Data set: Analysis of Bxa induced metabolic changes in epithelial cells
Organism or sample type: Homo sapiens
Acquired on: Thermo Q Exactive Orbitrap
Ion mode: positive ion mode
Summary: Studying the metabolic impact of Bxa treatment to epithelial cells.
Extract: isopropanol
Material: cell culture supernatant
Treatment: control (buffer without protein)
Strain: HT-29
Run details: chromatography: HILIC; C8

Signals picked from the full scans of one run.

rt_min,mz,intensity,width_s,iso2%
0.06,203.081,2.3e5,3,-
0.16,203.081,2.3e5,5,-
0.18,203.081,2.3e5,3,-
0.24,203.081,2.3e5,2,-
0.26,203.081,2.3e5,2,-
0.39,203.081,2.3e5,3,-
0.43,203.081,2.3e5,2,-
0.45,145.170,2.4e5,6,-
0.45,365.106,2.4e5,2,-
0.64,198.185,4.1e5,3,-
0.72,198.185,4.2e5,5,-
0.75,198.185,4.0e5,3,-
0.88,198.185,4.1e5,13,-
0.92,486.346,2.9e5,6,5
0.93,265.004,3.1e5,3,-
0.94,296.046,4.8e5,7,-
0.94,272.970,3.8e5,8,-
0.95,250.988,1.8e6,8,-
0.96,262.180,2.7e5,58,-
1.00,337.053,2.2e5,7,4
1.03,356.067,5.6e5,7,-
1.04,355.064,2.7e6,7,-
1.08,196.170,2.7e5,11,-
1.12,269.035,3.2e5,6,-
1.14,265.003,1.3e7,6,-
1.14,241.003,3.4e6,6,-
1.14,310.062,2.6e5,6,-
1.29,196.170,3.0e5,13,-
1.33,198.185,4.2e5,21,-
1.42,794.724,5.3e5,4,-
1.42,780.708,3.8e5,4,-
1.42,792.709,3.5e5,4,-
1.42,782.724,2.4e5,4,15
1.42,796.739,2.3e5,4,17
1.42,766.693,2.8e5,4,-
1.45,196.170,2.3e5,41,-
1.45,369.352,5.0e5,6,4
1.46,684.204,3.0e5,3,39
1.47,610.185,6.7e5,3,34
1.48,663.454,2.3e6,4,11
1.48,680.481,2.2e6,4,11
1.48,536.166,5.5e5,3,27
1.51,654.332,6.0e6,5,8
1.51,637.306,1.3e6,5,7
1.51,682.364,2.5e5,6,9
1.52,149.023,2.2e5,6,-
1.53,391.285,1.2e6,4,4
1.55,420.332,5.2e5,4,3
1.58,484.255,2.7e6,4,5
1.58,506.239,6.6e5,4,5
1.58,556.276,2.9e5,3,5
1.61,269.100,2.8e5,4,4
1.61,446.239,5.1e5,4,3
1.61,442.171,3.2e5,3,-
1.61,578.260,2.6e5,3,7
1.62,407.016,2.6e5,3,8
1.63,614.245,2.8e5,3,7
1.64,502.244,6.0e5,3,4
1.64,413.217,5.8e5,4,3
1.64,490.265,4.6e5,4,4
1.64,430.244,3.3e5,4,-
1.64,534.292,2.5e5,4,-
1.66,277.128,1.8e6,3,1
1.66,157.050,4.1e5,3,-
1.66,522.239,3.6e5,3,17
1.66,449.149,2.6e5,3,-
1.67,203.091,6.3e5,3,-
1.68,388.161,2.6e5,3,-
1.70,267.172,4.7e5,3,5
1.74,399.251,5.2e6,2,2
1.76,338.342,3.1e6,3,3
1.77,226.180,2.2e6,3,1
1.77,228.196,1.7e6,3,1
1.77,244.191,9.9e5,3,-
1.77,198.185,4.4e5,26,-
1.77,209.154,4.3e5,3,-
1.77,208.170,4.0e5,3,-
1.77,408.309,3.0e5,2,-
1.77,191.143,2.4e5,3,-
1.77,173.132,2.4e5,3,-
1.77,387.194,6.0e5,3,2
1.77,285.095,3.1e5,3,3
1.78,369.080,2.4e5,2,-
1.83,265.003,4.7e7,4,-
1.83,279.019,1.8e6,4,-
1.83,310.062,1.0e6,4,-
1.83,501.989,9.5e5,2,-
1.83,237.993,5.4e5,4,-
1.83,223.977,3.7e5,4,-
1.83,282.030,3.1e5,4,-
1.83,241.004,2.1e5,4,-
1.86,355.064,1.2e7,5,4
1.90,228.196,1.3e6,2,-
1.90,528.181,6.9e5,2,4
1.90,484.191,5.5e5,2,-
1.90,353.117,3.1e5,2,-
1.90,192.102,1.5e6,2,-
1.90,226.180,4.9e5,2,-
1.90,244.191,3.3e5,2,-
1.90,377.046,2.9e5,6,4
